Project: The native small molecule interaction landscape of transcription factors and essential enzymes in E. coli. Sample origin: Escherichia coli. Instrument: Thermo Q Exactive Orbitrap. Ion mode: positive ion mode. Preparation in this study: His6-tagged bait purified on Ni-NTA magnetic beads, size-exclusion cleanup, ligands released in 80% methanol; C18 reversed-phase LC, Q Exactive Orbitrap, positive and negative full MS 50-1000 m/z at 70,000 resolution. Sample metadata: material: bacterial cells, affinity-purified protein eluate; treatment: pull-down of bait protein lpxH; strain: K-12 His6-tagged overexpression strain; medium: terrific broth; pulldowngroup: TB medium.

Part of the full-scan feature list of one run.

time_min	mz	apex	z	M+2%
8.59	235.144	1.2e6	-	-
8.59	558.435	8.9e5	-	-
8.59	572.451	7.0e5	-	-
8.59	507.328	4.1e5	-	-
8.59	269.185	4.1e5	-	-
8.59	514.409	3.9e5	-	-
8.59	118.020	2.5e5	-	-
8.61	172.132	2.2e5	-	-
8.63	118.091	9.6e5	-	-
8.63	301.214	8.2e5	-	-
8.63	118.095	3.3e5	-	-
8.63	405.277	2.9e5	-	-
8.64	927.698	5.8e5	-	-
8.64	285.172	4.1e5	-	-
8.68	298.346	6.7e5	-	-
8.68	748.555	5.1e5	-	-
8.68	792.581	2.5e5	-	-
8.68	733.563	2.3e5	-	-
8.70	118.156	1.8e6	-	-
8.70	235.332	1.2e6	-	-
8.70	285.289	9.9e5	-	-
8.70	317.209	7.4e5	-	-
8.70	644.507	4.9e5	-	-
8.70	660.502	3.0e5	-	-
8.72	688.534	6.5e5	1	-
8.72	487.392	4.0e5	-	-
8.72	776.585	3.7e5	-	-
8.74	534.400	5.9e5	-	-
8.74	732.560	4.9e5	-	-
8.74	704.529	3.2e5	-	-
8.74	807.619	2.5e5	-	-
8.74	532.421	1.9e5	-	-
8.76	118.157	1.8e6	-	-
8.76	194.117	2.1e5	-	-
8.76	518.311	1.9e5	-	-
8.76	504.391	1.7e5	-	-
8.80	544.457	2.7e5	-	-
8.82	955.729	4.5e6	1	-
8.82	118.087	1.4e6	-	-
8.82	924.738	4.3e5	-	-
8.84	822.619	1.1e6	-	-
8.84	307.258	2.5e5	-	-
8.86	258.217	3.1e5	-	-
8.88	738.424	8.2e6	1	9
8.88	754.419	6.1e6	1	-
8.88	118.157	1.9e6	-	-
8.88	532.421	2.7e5	-	-
8.90	503.399	5.3e5	-	-
8.90	164.143	2.6e5	-	-
8.92	155.154	2.6e5	-	-
8.93	117.986	3.5e5	-	-
8.93	807.619	2.1e5	-	-
8.95	118.090	1.2e6	-	-
8.95	791.625	2.0e5	-	-
8.99	969.745	2.7e6	1	-
8.99	836.635	5.5e5	-	-
9.01	118.020	3.0e5	-	-
9.07	983.761	1.8e6	-	-
9.07	121.130	2.0e5	-	-
9.11	118.088	2.0e6	-	-
9.11	238.245	7.4e5	-	-
9.11	487.392	3.6e5	-	-
9.11	405.277	2.9e5	-	-
9.11	632.527	1.9e5	-	-
9.13	234.854	2.5e5	-	-
9.19	156.078	1.4e6	-	-
9.19	140.104	1.3e6	-	-
9.19	560.452	1.8e5	-	-
9.28	1432.483	1.4e5	-	-
9.30	544.458	1.7e5	-	-
9.32	282.238	2.1e5	-	-
9.34	301.214	3.0e5	-	-
9.38	223.255	1.9e5	-	-
9.42	118.088	1.7e6	-	-
9.42	235.144	1.0e6	-	-
9.42	764.571	1.2e5	-	-
9.44	235.336	1.0e6	-	-
9.47	118.095	3.4e5	-	-
9.53	181.105	1.7e5	-	-
9.55	121.130	2.0e5	-	-
9.55	560.452	1.8e5	-	-
9.57	487.404	3.0e5	-	-
9.61	502.413	2.2e5	-	-
9.71	140.104	1.7e6	-	-
9.71	156.078	1.5e6	-	-
9.73	118.154	6.6e5	-	-
9.74	118.076	1.8e5	-	-
9.80	313.320	1.6e6	1	-
9.82	192.174	1.6e5	-	-
9.84	800.528	1.6e5	-	-
